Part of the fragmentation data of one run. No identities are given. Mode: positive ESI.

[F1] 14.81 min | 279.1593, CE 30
57.071:0.249 149.024:1.000 150.027:0.052

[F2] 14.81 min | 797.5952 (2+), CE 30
125.000:0.044 146.982:0.191 184.074:1.000 625.516:0.137 626.524:0.073

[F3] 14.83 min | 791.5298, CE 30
86.097:0.055 184.074:1.000 185.076:0.312 186.078:0.240 511.290:0.146 535.283:0.245 615.488:0.043 791.527:0.234

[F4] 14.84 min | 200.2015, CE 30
57.071:0.013 69.071:0.010 71.087:0.058 72.045:0.032 74.061:0.042 84.978:0.007 85.102:0.047 90.977:0.016 98.874:0.007 114.092:0.015 131.975:0.009 143.131:0.014 144.139:0.012 146.962:0.010 153.956:0.010 158.155:0.031 200.202:1.000

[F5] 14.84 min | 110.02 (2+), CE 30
78.000:0.050 87.005:1.000 87.506:0.055 96.010:0.207 98.513:0.122 113.965:0.224 131.975:0.150

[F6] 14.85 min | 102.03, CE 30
59.062:0.413 60.045:1.000 61.049:0.055

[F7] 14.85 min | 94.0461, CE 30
54.035:0.878 71.030:1.000 80.035:0.356

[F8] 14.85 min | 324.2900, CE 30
50.949:0.217 57.071:0.307 57.952:0.211 67.055:0.398 69.071:0.413 71.087:0.355 79.055:0.254 81.071:1.000 90.009:0.201 95.087:0.408 97.102:0.382 107.087:0.266 109.102:0.568 121.102:0.369 123.118:0.286 142.175:0.221 149.132:0.252 158.851:0.230 167.145:0.411 242.850:0.221 262.750:0.252 284.296:0.280 307.263:0.427

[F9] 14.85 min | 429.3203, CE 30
133.129:0.021 152.808:0.024 284.885:0.031 429.320:1.000

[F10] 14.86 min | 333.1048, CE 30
52.002:0.044 57.071:0.050 89.061:0.099 91.055:0.050 99.976:0.047 119.085:0.048 144.892:0.056 194.902:0.046 333.103:1.000

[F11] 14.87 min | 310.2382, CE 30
57.071:0.200 69.071:0.076 71.086:0.056 80.984:0.047 81.071:0.055 83.087:0.107 152.107:0.108 172.202:0.046 263.200:0.046 264.234:1.000 265.235:0.176 280.296:0.045 292.228:0.985

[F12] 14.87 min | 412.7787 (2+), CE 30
59.062:0.079 80.951:0.062 86.097:0.389 105.770:0.066 109.027:0.078 111.132:0.067 157.093:0.073 159.010:0.583 163.016:0.085 163.799:0.076 177.360:0.065 193.229:0.083 268.807:0.075 270.638:0.085 287.381:0.076 297.142:0.071 319.195:0.526 327.197:0.424 337.206:1.000 338.211:0.107 360.220:0.097 506.359:0.661 507.366:0.278 615.772:0.071 638.607:0.076

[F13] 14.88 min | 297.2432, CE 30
55.019:0.102 55.055:0.155 57.071:0.305 67.055:0.471 69.071:0.679 71.087:0.312 79.055:0.196 81.071:0.936 83.086:0.677 85.102:0.133 93.071:0.446 95.086:0.981 97.066:0.145 97.102:0.319 107.086:0.627 109.102:0.534 111.118:0.096 121.102:1.000 123.117:0.228 133.102:0.121 135.117:0.742 136.121:0.100 137.133:0.212 145.102:0.099 149.097:0.093 149.134:0.285 151.149:0.156 153.128:0.117 163.149:0.097 167.144:0.278 183.138:0.276 183.175:0.191 233.228:0.358 243.211:0.182 251.238:0.368 261.224:0.130

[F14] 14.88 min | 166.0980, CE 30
84.961:0.216 102.971:0.073 107.061:0.148 124.088:1.000 125.072:0.086 125.083:0.160 148.087:0.182 166.098:0.358

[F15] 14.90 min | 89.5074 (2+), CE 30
50.374:0.151 51.934:0.134 53.269:0.174 72.045:0.277 72.082:1.000 81.632:0.173 150.321:0.150 154.725:0.156

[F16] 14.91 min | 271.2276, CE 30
57.071:0.071 69.071:0.069 71.050:0.064 71.087:0.060 81.071:0.170 83.086:0.134 95.086:0.173 97.102:0.041 109.102:0.069 225.222:1.000 226.226:0.123 229.237:0.151

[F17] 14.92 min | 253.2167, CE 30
51.986:0.072 56.021:0.085 57.071:0.417 67.055:0.169 69.071:0.298 71.050:0.379 71.086:0.128 81.071:0.332 83.086:0.354 85.102:0.083 95.086:0.647 97.102:0.087 109.102:0.424 212.238:0.103 217.195:0.107 225.222:1.000 226.227:0.081 247.918:0.099

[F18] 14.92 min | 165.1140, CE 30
83.061:0.093 107.061:0.302 124.088:1.000 125.071:0.097 125.083:0.153 148.087:0.386 165.114:0.223

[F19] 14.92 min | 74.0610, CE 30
50.771:0.016 56.051:0.401 57.034:0.118 57.071:0.018 58.030:0.019 74.061:1.000

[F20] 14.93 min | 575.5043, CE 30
55.055:0.140 57.071:0.771 67.055:0.692 69.071:0.240 71.087:0.625 79.055:0.145 81.071:1.000 83.086:0.419 85.102:0.418 91.055:0.054 93.071:0.198 95.087:1.000 97.102:0.161 99.118:0.040 107.087:0.135 109.102:0.543 121.102:0.132 123.118:0.220 133.102:0.108 135.118:0.057 137.134:0.139 575.504:0.047

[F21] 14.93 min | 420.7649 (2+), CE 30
59.924:0.043 71.087:0.063 86.097:0.661 97.896:0.042 101.197:0.043 101.827:0.044 125.001:0.082 163.016:0.169 184.075:0.043 245.598:0.047 333.155:0.284 334.167:0.048 335.168:1.000 336.170:0.251 352.334:0.047 357.211:0.047 447.288:0.175 502.333:0.060 506.362:0.957 507.362:0.254 586.454:0.043

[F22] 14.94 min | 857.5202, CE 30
67.055:0.050 71.087:0.044 81.071:0.044 92.099:0.073 95.086:0.053 283.021:1.000 575.509:0.055

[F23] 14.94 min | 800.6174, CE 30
86.097:0.066 184.074:1.000

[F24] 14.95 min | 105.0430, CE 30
58.066:0.199 60.082:0.197 64.017:1.000

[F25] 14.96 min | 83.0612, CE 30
56.050:0.445 73.192:0.441 83.061:1.000

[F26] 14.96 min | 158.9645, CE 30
72.045:0.815 90.977:1.000 95.087:0.219 139.080:0.224

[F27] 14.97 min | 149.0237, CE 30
59.050:0.087 84.046:0.134 87.037:0.085 121.029:0.154 149.024:1.000

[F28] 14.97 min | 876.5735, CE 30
86.097:0.319 146.982:1.000 603.537:0.205 625.516:0.397 626.519:0.056

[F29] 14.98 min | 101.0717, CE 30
59.061:0.378 60.045:1.000

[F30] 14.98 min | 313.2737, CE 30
55.055:0.048 57.034:0.271 57.071:1.000 67.055:0.151 69.071:0.178 71.086:0.826 81.071:0.256 83.086:0.255 85.102:0.454 91.055:0.358 95.086:0.301 97.102:0.137 103.076:0.040 109.101:0.182 123.117:0.074 149.023:0.120 313.276:0.277

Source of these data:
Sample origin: Zea mays
Instrument: Thermo Q Exactive Orbitrap
Material: Maize kernel
Method: positive mode
Time: 16 days after pollination
Treatment: control temperature (normal day / normal night)
Sample: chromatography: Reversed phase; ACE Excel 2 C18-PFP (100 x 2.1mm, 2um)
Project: 2014 Biotron Experiment Metabolites
Accession: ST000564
